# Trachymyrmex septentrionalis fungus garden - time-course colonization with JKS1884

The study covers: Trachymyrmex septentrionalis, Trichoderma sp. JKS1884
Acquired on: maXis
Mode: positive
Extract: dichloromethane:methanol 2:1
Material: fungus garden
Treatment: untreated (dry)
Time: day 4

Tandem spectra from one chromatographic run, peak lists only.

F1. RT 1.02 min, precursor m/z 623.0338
540.006 <1000>
623.031 <815>
477.988 <360>
558.015 <338>
475.992 <250>
393.969 <235>
455.985 <225>
413.977 <175>
415.973 <169>
331.954 <154>

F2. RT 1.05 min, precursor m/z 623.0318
540.005 <1000>
623.032 <977>
477.988 <388>
558.016 <342>
393.969 <264>
475.993 <239>
455.986 <185>
413.978 <141>
415.973 <132>
331.953 <122>

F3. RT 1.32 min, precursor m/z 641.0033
602.020 <1000>
622.025 <241>
353.159 <203>
367.184 <180>
339.146 <172>
355.135 <172>
603.028 <162>
355.168 <157>
638.973 <149>
269.100 <145>

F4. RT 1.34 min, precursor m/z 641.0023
602.021 <1000>
603.031 <363>
604.026 <317>
341.081 <247>
161.098 <245>
341.160 <242>
340.143 <222>
341.138 <217>
295.115 <204>
337.129 <201>

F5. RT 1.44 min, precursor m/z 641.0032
602.024 <1000>
640.995 <240>
603.043 <229>
323.154 <192>
379.142 <190>
309.179 <179>
423.213 <163>
249.117 <154>
307.151 <135>
367.142 <135>

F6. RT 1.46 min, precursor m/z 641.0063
602.026 <1000>
582.008 <178>
289.182 <162>
209.131 <158>
603.028 <149>
180.050 <145>
309.159 <140>
353.193 <136>
355.168 <136>
181.077 <126>

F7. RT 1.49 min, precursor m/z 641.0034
602.026 <1000>
622.020 <304>
640.997 <267>
309.171 <185>
353.149 <142>
581.734 <142>
310.143 <133>
295.166 <130>
294.102 <123>
341.112 <119>

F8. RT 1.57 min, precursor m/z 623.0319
540.005 <1000>
623.032 <927>
477.989 <413>
558.015 <342>
393.970 <234>
475.992 <231>
455.987 <188>
413.976 <149>
331.953 <132>
415.972 <126>

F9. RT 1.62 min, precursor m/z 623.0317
540.006 <1000>
623.032 <972>
477.988 <365>
558.015 <329>
475.993 <232>
393.970 <212>
455.987 <205>
413.976 <137>
331.953 <126>
415.971 <125>

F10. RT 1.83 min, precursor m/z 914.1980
293.174 <1000>
293.105 <304>
644.014 <292>
294.182 <234>
291.152 <203>
293.074 <131>
291.126 <82>
295.179 <77>
211.019 <71>
295.108 <71>

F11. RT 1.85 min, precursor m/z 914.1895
293.172 <1000>
644.012 <241>
295.173 <179>
293.097 <175>
294.168 <114>
295.113 <99>
645.020 <96>
294.112 <83>
291.158 <58>
648.162 <55>

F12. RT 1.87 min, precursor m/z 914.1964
293.171 <1000>
644.016 <271>
291.154 <169>
294.173 <150>
293.099 <124>
295.171 <82>
295.149 <75>
295.112 <74>
311.189 <63>
294.103 <46>

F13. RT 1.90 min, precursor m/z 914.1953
293.171 <1000>
644.013 <178>
294.179 <155>
293.129 <84>
295.110 <73>
295.181 <70>
293.096 <63>
295.150 <58>
291.117 <51>
181.011 <40>

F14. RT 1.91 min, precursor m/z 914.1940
293.172 <1000>
644.010 <246>
294.177 <161>
295.181 <97>
291.120 <96>
295.144 <79>
293.099 <60>
297.132 <50>
136.083 <47>
291.156 <45>

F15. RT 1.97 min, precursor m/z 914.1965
293.173 <1000>
291.159 <193>
294.184 <151>
291.122 <131>
644.021 <119>
295.161 <105>
295.200 <100>
295.079 <87>
622.026 <75>
645.011 <66>

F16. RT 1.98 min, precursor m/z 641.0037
602.024 <1000>
339.056 <115>
317.091 <107>
251.166 <100>
476.002 <96>
309.170 <93>
603.025 <93>
264.058 <92>
375.097 <92>
353.081 <90>

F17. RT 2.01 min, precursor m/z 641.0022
602.019 <1000>
603.017 <142>
455.978 <135>
285.172 <126>
327.176 <118>
399.190 <117>
341.137 <114>
373.977 <105>
384.146 <102>
275.048 <98>

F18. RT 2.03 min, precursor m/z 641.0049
602.014 <1000>
603.024 <233>
582.012 <201>
327.176 <152>
343.167 <149>
281.130 <126>
175.112 <125>
368.086 <123>
323.108 <119>
622.018 <119>

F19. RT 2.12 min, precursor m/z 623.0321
540.006 <1000>
623.032 <898>
477.989 <391>
558.016 <361>
475.993 <226>
393.970 <217>
455.988 <202>
413.978 <141>
415.972 <132>
331.953 <131>

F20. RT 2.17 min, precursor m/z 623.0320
540.006 <1000>
623.031 <923>
477.988 <420>
558.016 <324>
475.993 <243>
455.987 <216>
393.969 <207>
415.972 <161>
413.977 <143>
331.953 <125>

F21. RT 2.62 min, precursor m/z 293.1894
202.108 <1000>
102.096 <457>
123.121 <302>
145.054 <283>
203.111 <202>
228.125 <106>
101.029 <80>
162.078 <58>
291.161 <57>
193.146 <53>

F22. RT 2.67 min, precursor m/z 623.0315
540.006 <1000>
623.032 <923>
477.988 <363>
558.017 <337>
475.993 <227>
393.970 <225>
455.986 <205>
413.976 <162>
415.971 <146>
541.007 <128>

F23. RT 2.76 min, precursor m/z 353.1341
208.063 <1000>
105.038 <398>
185.092 <164>
186.081 <134>
197.135 <134>
190.052 <127>
231.105 <115>
209.067 <112>
351.175 <111>
102.063 <108>

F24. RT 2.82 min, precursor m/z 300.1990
216.124 <1000>
202.110 <705>
144.105 <542>
245.150 <447>
159.067 <311>
217.127 <248>
145.054 <215>
123.121 <179>
105.076 <175>
227.142 <166>

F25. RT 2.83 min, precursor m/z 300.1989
202.109 <1000>
216.125 <507>
217.125 <258>
245.150 <240>
159.068 <182>
203.108 <155>
145.053 <151>
219.141 <116>
123.119 <113>
123.084 <109>

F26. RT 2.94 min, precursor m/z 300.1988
202.108 <1000>
216.123 <543>
102.097 <418>
123.120 <357>
145.053 <241>
217.126 <113>
203.111 <89>
245.152 <83>
159.070 <68>
247.135 <66>

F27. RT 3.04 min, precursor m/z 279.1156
236.056 <1000>
217.123 <176>
99.050 <167>
131.089 <166>
189.055 <156>
161.099 <152>
143.088 <143>
187.115 <138>
159.116 <129>
133.104 <127>

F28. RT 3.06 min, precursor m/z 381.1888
381.186 <1000>
220.063 <292>
199.118 <253>
185.095 <246>
379.174 <228>
215.144 <218>
197.132 <215>
315.159 <207>
227.145 <201>
159.123 <199>

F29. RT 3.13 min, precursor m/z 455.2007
178.088 <1000>
132.084 <812>
296.112 <530>
120.089 <228>
453.241 <190>
453.208 <181>
191.040 <166>
133.089 <162>
213.128 <126>
161.098 <124>

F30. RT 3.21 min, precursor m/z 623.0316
540.005 <1000>
623.032 <932>
477.988 <403>
558.017 <354>
393.969 <235>
475.992 <227>
455.987 <200>
413.975 <161>
415.970 <132>
541.009 <129>

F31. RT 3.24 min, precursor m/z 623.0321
540.006 <1000>
623.034 <842>
477.990 <368>
558.018 <313>
393.971 <228>
475.992 <220>
455.987 <197>
413.976 <140>
415.972 <127>
331.954 <110>

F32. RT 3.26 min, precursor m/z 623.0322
540.005 <1000>
623.031 <855>
477.988 <378>
558.015 <339>
393.969 <220>
475.992 <207>
455.986 <192>
413.976 <148>
415.972 <146>
331.952 <116>

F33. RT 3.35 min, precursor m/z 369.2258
145.105 <1000>
275.200 <925>
173.135 <844>
257.189 <746>
269.191 <744>
147.120 <737>
159.120 <712>
241.194 <633>
287.199 <631>
289.180 <627>

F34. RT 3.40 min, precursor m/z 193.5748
182.070 <1000>
135.045 <864>
154.037 <636>
173.060 <350>
180.097 <303>
120.088 <299>
145.033 <299>
149.142 <296>
105.074 <292>
142.077 <286>

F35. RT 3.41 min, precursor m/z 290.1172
236.056 <1000>
202.106 <275>
245.156 <89>
145.052 <82>
227.144 <67>
185.135 <57>
123.122 <52>
187.152 <48>
271.091 <46>
233.040 <46>

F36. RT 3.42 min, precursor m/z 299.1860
199.114 <1000>
291.112 <647>
189.099 <475>
180.094 <412>
252.160 <374>
191.105 <336>
266.121 <328>
173.132 <315>
119.088 <311>
198.099 <310>

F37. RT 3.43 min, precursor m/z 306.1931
132.104 <1000>
291.113 <682>
200.145 <631>
188.143 <622>
254.120 <607>
189.098 <438>
206.153 <392>
180.091 <371>
226.125 <371>
109.107 <365>

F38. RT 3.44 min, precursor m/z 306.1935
132.105 <1000>
291.112 <472>
189.099 <439>
200.145 <411>
188.145 <396>
172.044 <338>
254.117 <285>
180.092 <284>
178.161 <262>
190.052 <248>

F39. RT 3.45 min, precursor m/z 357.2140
216.124 <1000>
202.109 <501>
159.067 <282>
123.123 <225>
217.127 <183>
245.150 <173>
199.149 <158>
159.116 <149>
133.105 <135>
95.055 <105>

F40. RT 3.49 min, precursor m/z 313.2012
146.120 <1000>
100.117 <802>
309.124 <440>
200.144 <190>
291.112 <165>
178.161 <147>
188.143 <110>
310.127 <110>
172.039 <108>
190.052 <103>

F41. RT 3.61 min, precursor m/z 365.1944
365.192 <1000>
241.160 <634>
147.120 <620>
171.118 <513>
225.130 <506>
255.172 <472>
197.132 <463>
329.176 <423>
159.082 <404>
159.118 <395>

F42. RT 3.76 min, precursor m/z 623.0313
540.005 <1000>
623.032 <948>
477.988 <390>
558.016 <308>
455.986 <220>
475.992 <205>
393.969 <193>
413.975 <142>
415.971 <133>
331.954 <114>

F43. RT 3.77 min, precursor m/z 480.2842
480.284 <1000>
393.240 <399>
448.261 <336>
449.256 <134>
451.260 <99>
433.242 <96>
394.244 <88>
391.204 <57>
462.274 <53>
431.237 <50>

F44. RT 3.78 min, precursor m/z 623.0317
540.006 <1000>
623.033 <887>
477.989 <412>
558.017 <340>
475.993 <254>
393.970 <236>
455.986 <209>
413.976 <144>
415.972 <136>
541.009 <132>

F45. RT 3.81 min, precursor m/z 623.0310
540.006 <1000>
623.032 <962>
477.990 <395>
558.017 <353>
475.992 <242>
393.970 <233>
455.986 <229>
415.971 <142>
413.977 <140>
331.953 <120>

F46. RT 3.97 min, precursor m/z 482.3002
433.247 <1000>
451.258 <943>
482.300 <451>
434.251 <275>
452.260 <272>
393.216 <121>
375.208 <74>
394.221 <62>
190.160 <60>
453.262 <57>

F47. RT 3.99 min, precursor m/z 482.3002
451.257 <1000>
433.247 <926>
482.300 <524>
434.250 <277>
452.261 <254>
393.217 <110>
375.205 <92>
379.203 <68>
190.162 <66>
202.161 <53>

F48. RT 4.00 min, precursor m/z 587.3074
213.124 <1000>
234.113 <863>
262.107 <281>
214.127 <144>
235.115 <108>
178.050 <56>
116.074 <49>
232.097 <47>
263.108 <40>
558.017 <21>

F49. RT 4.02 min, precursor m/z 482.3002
451.259 <1000>
433.247 <836>
482.300 <472>
434.251 <337>
452.261 <280>
393.214 <97>
375.205 <94>
453.269 <72>
376.213 <66>
162.128 <61>

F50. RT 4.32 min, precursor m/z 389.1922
389.191 <1000>
297.148 <199>
251.142 <94>
143.052 <75>
187.075 <62>
387.174 <51>
107.092 <41>
315.159 <37>
157.103 <36>
178.046 <35>

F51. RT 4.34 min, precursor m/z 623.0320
540.005 <1000>
623.031 <999>
477.988 <389>
558.016 <342>
393.968 <225>
455.986 <205>
475.994 <196>
415.971 <149>
413.976 <141>
541.006 <117>

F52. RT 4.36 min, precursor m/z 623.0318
623.031 <1000>
540.006 <967>
477.988 <411>
558.016 <340>
393.969 <218>
475.993 <200>
455.986 <184>
413.975 <153>
415.972 <126>
541.008 <117>

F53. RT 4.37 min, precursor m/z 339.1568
339.154 <1000>
149.135 <326>
273.189 <302>
145.102 <271>
105.074 <235>
121.106 <210>
273.220 <198>
159.118 <193>
187.152 <184>
283.204 <183>

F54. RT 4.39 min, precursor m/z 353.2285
353.229 <1000>
147.121 <379>
269.189 <338>
133.105 <324>
145.104 <296>
287.199 <259>
187.148 <247>
157.105 <245>
227.181 <241>
175.115 <231>

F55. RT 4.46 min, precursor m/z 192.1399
119.054 <1000>
120.058 <220>
109.069 <210>
107.058 <120>
192.138 <113>
145.104 <103>
162.057 <83>
116.038 <76>
121.972 <68>
119.096 <67>

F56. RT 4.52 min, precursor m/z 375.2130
375.210 <1000>
271.202 <374>
253.193 <313>
299.203 <269>
173.131 <265>
145.106 <244>
147.118 <228>
373.202 <226>
197.135 <177>
317.205 <168>

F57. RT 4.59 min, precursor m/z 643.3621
313.180 <1000>
331.190 <420>
159.082 <136>
185.096 <135>
314.181 <102>
203.106 <89>
373.199 <85>
332.193 <80>
145.070 <75>
267.172 <71>

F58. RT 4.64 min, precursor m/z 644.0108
315.156 <1000>
331.190 <396>
187.078 <374>
313.178 <245>
316.162 <156>
333.173 <148>
622.030 <111>
177.058 <108>
331.156 <93>
407.154 <83>

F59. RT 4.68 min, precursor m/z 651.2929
337.143 <1000>
315.158 <426>
339.157 <241>
338.142 <208>
649.354 <153>
189.091 <133>
317.172 <104>
187.077 <101>
316.161 <101>
291.157 <95>

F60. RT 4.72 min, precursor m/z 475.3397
413.304 <1000>
475.340 <732>
247.170 <393>
414.306 <370>
173.098 <232>
137.135 <230>
187.113 <204>
133.106 <203>
157.106 <195>
439.319 <193>
